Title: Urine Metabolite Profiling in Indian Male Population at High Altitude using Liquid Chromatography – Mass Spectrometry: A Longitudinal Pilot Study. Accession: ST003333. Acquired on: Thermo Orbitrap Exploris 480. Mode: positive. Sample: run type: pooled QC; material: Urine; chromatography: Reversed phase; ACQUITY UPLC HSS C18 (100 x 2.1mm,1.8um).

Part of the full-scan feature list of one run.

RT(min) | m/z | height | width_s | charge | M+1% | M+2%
6.14 | 331.1657 | 3.3e6 | 4 | - | - | -
6.14 | 173.1174 | 3.1e6 | 7 | - | - | -
6.14 | 516.2084 | 3.0e6 | 4 | - | - | -
6.16 | 424.2184 | 1.0e7 | 6 | 1 | 20 | -
6.16 | 431.1918 | 7.1e6 | 6 | 1 | 21 | -
6.16 | 255.1594 | 6.5e6 | 7 | 1 | 13 | -
6.16 | 569.2710 | 6.3e6 | 5 | - | - | -
6.16 | 406.1715 | 5.6e6 | 5 | - | - | -
6.16 | 469.2068 | 3.8e6 | 8 | 1 | 22 | -
6.16 | 277.1648 | 3.4e6 | 5 | - | - | -
6.16 | 400.1431 | 2.6e6 | 6 | - | - | -
6.16 | 420.2235 | 2.6e6 | 6 | - | - | -
6.16 | 599.2454 | 2.5e6 | 4 | - | - | -
6.16 | 413.1812 | 2.4e6 | 16 | - | - | -
6.17 | 378.1189 | 1.5e7 | 5 | 1 | 21 | -
6.17 | 202.0865 | 1.2e7 | 5 | - | - | -
6.17 | 556.2392 | 7.4e6 | 5 | - | - | -
6.17 | 242.1390 | 7.2e6 | 7 | - | - | -
6.17 | 419.1667 | 4.5e6 | 5 | - | - | -
6.17 | 314.1601 | 4.3e6 | 6 | 1 | 29 | -
6.17 | 310.2016 | 4.0e6 | 4 | - | - | -
6.17 | 169.0861 | 3.5e6 | 10 | - | - | -
6.17 | 496.1821 | 2.4e6 | 4 | - | - | -
6.17 | 488.2130 | 2.3e6 | 4 | - | - | -
6.19 | 374.2001 | 1.0e7 | 4 | 1 | 25 | -
6.19 | 361.1498 | 9.3e6 | 4 | - | - | -
6.19 | 474.1976 | 9.2e6 | 5 | 1 | 31 | -
6.19 | 266.1754 | 7.0e6 | 5 | - | - | -
6.19 | 319.1267 | 5.9e6 | 4 | - | - | -
6.19 | 325.1286 | 5.6e6 | 6 | - | - | -
6.19 | 383.1317 | 5.4e6 | 6 | - | - | -
6.19 | 344.2435 | 5.1e6 | 5 | - | - | -
6.19 | 462.1434 | 4.5e6 | 4 | - | - | -
6.19 | 356.1895 | 4.5e6 | 4 | - | - | -
6.19 | 328.1758 | 4.1e6 | 7 | - | - | -
6.19 | 313.1761 | 3.5e6 | 5 | - | - | -
6.19 | 360.1658 | 3.3e6 | 5 | - | - | -
6.19 | 396.1848 | 3.0e6 | 7 | - | - | -
6.19 | 245.1175 | 2.8e6 | 5 | - | - | -
6.19 | 414.1950 | 2.8e6 | 7 | - | - | -
